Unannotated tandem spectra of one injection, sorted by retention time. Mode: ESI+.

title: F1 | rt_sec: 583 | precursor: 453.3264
98.982, 17%
139.113, 24%
187.018, 14%
187.042, 100%
230.191, 12%
233.765, 12%
267.178, 11%
346.161, 13%
385.177, 16%
389.873, 13%
411.362, 11%
435.357, 11%
450.274, 13%
450.317, 17%
451.234, 10%
451.391, 23%
451.466, 9%

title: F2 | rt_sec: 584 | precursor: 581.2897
79.059, 9%
98.985, 6%
109.099, 5%
165.095, 6%
173.117, 5%
177.120, 9%
186.063, 10%
195.116, 8%
267.164, 5%
290.145, 10%
310.203, 5%
331.966, 7%
435.358, 5%
451.258, 5%
452.361, 100%
453.371, 53%
454.354, 8%
521.304, 4%
563.319, 5%
577.435, 4%
578.440, 17%
579.318, 9%

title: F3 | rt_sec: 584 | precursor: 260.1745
90.975, 23%
102.093, 10%
111.093, 7%
136.933, 13%
146.062, 7%
175.064, 100%
176.037, 8%
176.069, 12%
177.072, 7%
188.076, 21%
190.088, 7%
204.095, 6%
218.135, 11%

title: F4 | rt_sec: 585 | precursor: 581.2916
98.986, 4%
109.100, 4%
148.086, 3%
200.102, 3%
242.782, 4%
299.258, 3%
303.142, 4%
452.270, 4%
452.362, 100%
453.369, 24%
454.359, 5%
570.046, 4%
578.450, 10%
579.244, 8%
579.298, 4%
579.462, 4%
579.712, 3%
581.288, 16%

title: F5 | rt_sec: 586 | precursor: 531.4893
101.071, 29%
147.081, 8%
166.097, 9%
175.110, 6%
221.200, 8%
261.188, 6%
290.115, 5%
336.310, 5%
351.364, 6%
455.736, 9%
462.941, 5%
467.142, 5%
487.795, 4%
499.501, 5%
513.449, 7%
514.519, 4%
515.525, 5%
529.263, 6%
529.372, 16%
529.416, 4%
529.761, 7%
531.487, 100%

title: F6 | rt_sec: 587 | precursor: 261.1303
118.066, 11%
121.066, 10%
126.028, 9%
140.103, 10%
146.053, 19%
175.064, 76%
176.066, 12%
188.066, 18%
203.139, 6%
218.156, 8%
220.155, 7%
231.077, 7%
261.130, 100%

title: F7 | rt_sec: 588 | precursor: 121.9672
82.016, 53%
111.007, 81%
121.965, 100%

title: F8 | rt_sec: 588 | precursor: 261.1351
90.978, 6%
104.993, 6%
146.056, 6%
147.056, 8%
158.965, 9%
174.105, 7%
175.065, 47%
188.066, 7%
261.132, 100%

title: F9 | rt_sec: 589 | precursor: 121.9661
121.088, 14%
121.967, 100%
122.070, 33%
122.096, 32%

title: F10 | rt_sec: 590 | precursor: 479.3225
89.059, 1%
98.985, 17%
116.991, 2%
124.937, 6%
133.082, 2%
175.109, 1%
200.201, 1%
265.160, 1%
267.177, 2%
310.131, 1%
311.130, 5%
436.362, 1%
445.020, 1%
450.040, 1%
459.270, 1%
460.279, 3%
460.884, 1%
466.380, 1%
472.369, 1%
476.308, 1%
477.492, 1%
479.324, 100%

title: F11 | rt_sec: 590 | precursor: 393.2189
79.926, 39%
190.028, 22%
226.951, 60%
232.018, 31%
245.111, 22%
286.103, 29%
323.943, 25%
364.168, 33%
376.362, 25%
391.034, 46%
391.193, 100%

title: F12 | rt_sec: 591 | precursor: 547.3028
87.039, 5%
124.091, 5%
165.091, 4%
167.181, 5%
178.088, 5%
203.114, 4%
232.142, 7%
237.105, 5%
264.277, 6%
311.141, 7%
429.371, 5%
479.322, 100%
480.324, 25%
481.256, 11%
483.466, 4%
497.339, 5%
544.437, 24%
544.481, 5%
545.364, 18%
545.438, 36%
545.541, 5%
545.576, 4%

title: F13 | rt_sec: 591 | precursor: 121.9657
82.066, 16%
105.069, 21%
121.965, 100%

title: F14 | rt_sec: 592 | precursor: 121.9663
121.045, 11%
121.073, 9%
121.088, 5%
121.947, 14%
121.965, 100%
122.062, 16%
122.095, 38%

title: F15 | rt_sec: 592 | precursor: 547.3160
124.939, 8%
180.074, 6%
258.153, 5%
266.148, 6%
311.145, 9%
476.950, 6%
477.046, 7%
479.247, 6%
479.325, 100%
480.334, 16%
481.254, 5%
489.325, 5%
497.346, 6%
498.405, 6%
498.442, 6%
499.463, 6%
507.360, 10%
544.437, 53%
544.729, 7%
545.370, 27%
545.450, 23%
547.312, 24%

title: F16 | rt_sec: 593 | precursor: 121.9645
95.057, 6%
121.968, 100%

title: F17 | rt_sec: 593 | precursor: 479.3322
90.974, 13%
98.984, 100%
106.989, 6%
116.998, 7%
124.934, 11%
125.130, 8%
133.088, 9%
233.024, 11%
267.167, 18%
276.040, 10%
307.887, 7%
311.135, 46%
311.299, 7%
312.145, 6%
329.137, 6%
431.354, 6%
435.352, 22%
439.166, 6%
440.315, 8%
459.292, 6%
476.308, 9%
477.243, 6%

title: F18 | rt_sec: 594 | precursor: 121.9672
103.956, 8%
121.965, 100%

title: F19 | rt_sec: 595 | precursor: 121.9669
121.074, 23%
121.965, 100%
122.071, 36%
122.097, 31%

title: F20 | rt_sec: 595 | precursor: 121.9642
121.075, 12%
121.965, 100%
122.072, 10%
122.096, 11%

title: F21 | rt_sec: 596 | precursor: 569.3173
101.070, 4%
102.068, 5%
147.013, 4%
231.096, 5%
282.255, 4%
284.296, 5%
301.285, 4%
310.301, 4%
311.278, 3%
311.310, 3%
311.388, 6%
312.094, 5%
430.227, 8%
481.274, 5%
566.334, 5%
566.379, 6%
567.242, 4%
569.317, 100%

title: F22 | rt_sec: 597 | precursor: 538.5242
101.072, 47%
148.017, 7%
187.042, 6%
193.091, 10%
242.264, 5%
242.293, 7%
264.192, 6%
264.268, 100%
265.267, 8%
282.279, 31%
334.097, 5%
367.244, 6%
417.273, 6%
479.320, 32%
491.502, 7%
502.493, 9%
502.530, 9%
520.506, 71%
521.507, 23%
522.507, 11%
535.340, 8%
536.387, 6%

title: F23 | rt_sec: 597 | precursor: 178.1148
90.975, 38%
106.064, 43%
110.100, 40%
118.999, 28%
119.050, 100%
124.083, 36%

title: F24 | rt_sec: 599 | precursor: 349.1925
114.065, 65%
123.078, 68%
180.870, 59%
237.110, 65%
282.165, 100%
322.008, 62%

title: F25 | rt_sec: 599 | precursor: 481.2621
124.937, 5%
311.136, 8%
479.324, 100%
481.264, 52%

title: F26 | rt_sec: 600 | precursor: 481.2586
100.989, 3%
124.938, 4%
311.139, 8%
312.147, 3%
479.325, 100%
481.263, 53%

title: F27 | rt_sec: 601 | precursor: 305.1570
84.078, 9%
91.054, 22%
151.010, 5%
190.018, 18%
212.236, 26%
213.233, 5%
259.005, 7%
283.047, 7%
303.148, 6%
303.191, 9%
305.158, 100%

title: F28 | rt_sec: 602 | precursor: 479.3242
98.985, 8%
111.116, 1%
124.917, 2%
124.939, 4%
142.947, 2%
170.031, 2%
177.116, 2%
194.082, 2%
267.172, 3%
273.240, 2%
296.797, 2%
297.992, 2%
311.142, 9%
325.170, 2%
330.106, 1%
352.417, 2%
421.192, 1%
465.411, 1%
476.414, 2%
477.236, 1%
477.384, 2%
479.324, 100%

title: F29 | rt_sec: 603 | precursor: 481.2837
98.984, 4%
124.939, 6%
311.132, 6%
479.323, 100%
479.433, 4%

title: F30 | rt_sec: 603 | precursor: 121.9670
121.077, 6%
121.095, 10%
121.966, 100%
122.055, 8%
122.074, 18%
122.097, 5%

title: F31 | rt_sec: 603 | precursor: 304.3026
91.055, 17%
111.044, 15%
148.021, 21%
163.087, 13%
190.022, 33%
209.030, 13%
212.239, 22%
304.299, 100%

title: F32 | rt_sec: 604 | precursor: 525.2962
87.056, 86%
90.978, 56%
165.162, 49%
190.913, 58%
200.953, 49%
284.160, 37%
285.028, 58%
311.302, 42%
322.943, 100%
335.041, 37%
343.167, 51%
402.995, 60%
418.928, 42%
419.228, 53%
441.258, 42%
482.325, 42%
517.823, 40%
522.615, 98%
522.680, 63%
523.448, 47%
523.586, 37%

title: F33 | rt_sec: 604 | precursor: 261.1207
90.975, 61%
97.066, 44%
146.062, 48%
147.066, 44%
148.086, 39%
159.073, 24%
164.108, 45%
166.095, 36%
174.051, 53%
175.061, 100%
176.074, 64%
192.080, 59%
259.154, 33%

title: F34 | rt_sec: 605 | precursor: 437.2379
85.101, 3%
98.984, 100%
116.994, 7%
437.236, 50%

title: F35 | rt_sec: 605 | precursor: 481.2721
124.936, 5%
311.136, 9%
479.325, 100%

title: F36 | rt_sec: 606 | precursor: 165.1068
82.067, 4%
83.060, 10%
124.087, 100%
125.074, 11%
126.053, 5%
147.092, 4%
148.083, 17%
149.084, 5%

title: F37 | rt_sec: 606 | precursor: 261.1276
90.977, 75%
126.025, 22%
130.068, 21%
175.061, 100%
189.072, 43%
200.131, 19%
216.108, 30%
219.169, 33%
241.273, 23%
244.177, 27%
245.089, 24%

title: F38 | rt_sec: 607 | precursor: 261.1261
90.978, 34%
91.984, 32%
133.978, 20%
146.061, 16%
147.069, 45%
158.966, 22%
175.067, 100%
176.067, 60%
183.100, 24%
188.072, 24%
188.105, 22%
189.080, 38%
213.905, 34%
220.166, 26%
259.114, 52%

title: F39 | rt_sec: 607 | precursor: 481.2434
176.061, 3%
273.967, 4%
311.136, 8%
312.153, 4%
478.280, 3%
479.267, 3%
479.327, 100%

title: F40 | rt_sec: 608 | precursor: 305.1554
91.051, 3%
135.005, 4%
147.012, 3%
170.034, 8%
190.021, 10%
191.022, 4%
212.234, 4%
213.211, 4%
234.226, 5%
258.014, 3%
264.998, 4%
305.157, 100%

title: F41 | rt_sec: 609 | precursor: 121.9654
82.066, 12%
103.954, 6%
121.966, 100%

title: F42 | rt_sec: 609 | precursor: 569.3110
86.095, 3%
162.902, 5%
211.036, 5%
282.281, 8%
284.291, 4%
301.009, 4%
309.328, 3%
310.314, 5%
311.313, 9%
331.016, 3%
423.313, 6%
433.019, 7%
435.358, 4%
447.258, 8%
525.768, 3%
527.365, 3%
532.937, 5%
539.522, 5%
553.422, 4%
566.574, 9%
567.241, 11%
569.312, 100%

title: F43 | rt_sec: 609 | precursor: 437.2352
98.984, 100%
116.994, 8%
437.238, 69%

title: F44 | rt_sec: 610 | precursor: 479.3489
87.043, 19%
98.075, 17%
98.985, 99%
124.939, 39%
140.964, 15%
150.999, 19%
155.017, 23%
177.110, 12%
215.067, 13%
245.038, 18%
311.141, 100%
315.287, 15%
329.142, 21%
343.226, 16%
360.971, 17%
364.169, 16%
409.334, 15%
415.262, 18%
435.366, 60%
450.244, 14%
477.242, 18%
477.427, 17%

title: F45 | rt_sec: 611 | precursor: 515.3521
90.976, 9%
111.040, 10%
133.090, 11%
135.000, 9%
169.003, 6%
175.037, 12%
344.977, 6%
412.288, 6%
432.959, 9%
441.278, 6%
458.357, 7%
459.461, 5%
471.311, 5%
479.320, 7%
513.347, 5%
513.386, 8%
513.434, 9%
515.353, 100%

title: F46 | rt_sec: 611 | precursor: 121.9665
103.957, 7%
105.067, 6%
121.967, 100%

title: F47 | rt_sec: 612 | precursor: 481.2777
124.934, 5%
311.143, 5%
479.252, 5%
479.323, 100%
479.420, 6%

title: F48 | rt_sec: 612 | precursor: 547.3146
124.938, 9%
158.968, 7%
187.139, 9%
242.930, 5%
263.249, 5%
270.188, 5%
286.866, 6%
311.135, 23%
324.233, 6%
331.149, 6%
333.306, 5%
335.324, 7%
477.253, 8%
477.414, 5%
479.324, 100%
480.335, 40%
481.249, 8%
527.540, 6%
544.445, 6%
545.361, 24%
545.535, 15%
547.311, 34%

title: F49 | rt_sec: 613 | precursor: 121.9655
83.060, 20%
121.966, 100%

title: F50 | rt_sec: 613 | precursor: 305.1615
91.057, 79%
105.013, 46%
144.178, 44%
171.994, 38%
183.093, 54%
190.022, 33%
191.017, 40%
202.078, 38%
212.238, 96%
213.238, 62%
247.169, 37%
303.146, 100%

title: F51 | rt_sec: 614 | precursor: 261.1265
130.057, 30%
147.068, 24%
162.051, 27%
174.063, 33%
175.061, 86%
176.067, 100%
190.079, 36%

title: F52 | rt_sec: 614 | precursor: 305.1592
91.054, 12%
170.036, 11%
172.916, 7%
174.102, 5%
190.004, 5%
190.022, 15%
201.879, 5%
201.988, 7%
212.242, 18%
213.215, 6%
221.059, 5%
259.994, 9%
262.121, 7%
279.123, 6%
280.171, 6%
283.257, 5%
303.138, 10%
303.306, 7%
305.157, 100%

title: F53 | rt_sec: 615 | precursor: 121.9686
121.935, 7%
121.965, 100%
122.068, 8%
122.096, 9%

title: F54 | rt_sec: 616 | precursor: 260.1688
90.976, 100%
112.093, 8%
126.025, 9%
147.066, 11%
159.070, 10%
175.064, 51%
175.100, 6%
176.066, 34%
188.071, 11%
188.093, 16%
218.129, 10%
229.133, 12%
231.159, 9%
244.146, 7%
258.285, 7%

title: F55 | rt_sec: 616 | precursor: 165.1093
83.059, 14%
84.064, 8%
96.080, 5%
123.079, 7%
124.087, 100%
125.070, 10%
148.090, 5%
165.113, 35%

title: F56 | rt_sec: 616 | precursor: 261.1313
90.978, 11%
147.071, 4%
159.068, 8%
162.092, 5%
173.103, 5%
175.065, 23%
191.902, 8%
261.131, 100%

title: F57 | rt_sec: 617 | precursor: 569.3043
82.072, 82%
95.086, 100%
111.092, 63%
185.137, 53%
230.937, 55%
246.117, 58%
253.217, 50%
274.165, 74%
279.146, 58%
310.315, 50%
314.279, 82%
474.522, 79%
507.252, 50%
520.033, 53%
527.298, 68%
531.520, 53%
538.158, 50%
566.322, 74%
566.560, 63%
567.298, 61%
567.497, 61%
567.586, 89%

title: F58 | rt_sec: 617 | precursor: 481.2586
124.938, 6%
311.140, 9%
479.324, 100%
481.262, 92%

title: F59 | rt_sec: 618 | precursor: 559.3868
89.060, 11%
125.086, 7%
147.123, 7%
158.958, 7%
179.063, 7%
217.119, 6%
235.016, 5%
359.200, 8%
372.211, 10%
373.373, 7%
389.193, 7%
437.190, 5%
452.860, 11%
463.388, 7%
479.324, 8%
547.333, 7%
555.994, 7%
556.349, 6%
557.360, 24%
557.404, 15%
557.710, 7%
559.383, 100%

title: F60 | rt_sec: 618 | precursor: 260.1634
90.976, 13%
141.032, 6%
146.063, 3%
147.062, 4%
160.089, 7%
175.066, 18%
176.066, 9%
188.070, 10%
189.028, 3%
200.108, 6%
260.165, 100%

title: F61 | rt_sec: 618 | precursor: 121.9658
104.012, 10%
121.967, 100%

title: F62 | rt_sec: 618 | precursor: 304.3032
91.053, 7%
104.005, 8%
109.001, 11%
168.001, 15%
168.040, 10%
183.072, 12%
190.019, 19%
212.238, 9%
302.268, 10%
304.299, 100%

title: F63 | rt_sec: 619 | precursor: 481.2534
124.936, 6%
133.076, 3%
151.011, 4%
174.940, 3%
311.137, 9%
479.254, 4%
479.325, 100%

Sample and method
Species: Homo sapiens
Mass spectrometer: maXis impact HD
This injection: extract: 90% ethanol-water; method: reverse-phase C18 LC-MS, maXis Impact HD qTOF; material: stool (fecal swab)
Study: American Gut Phase 1 - Metabolomics
Accession: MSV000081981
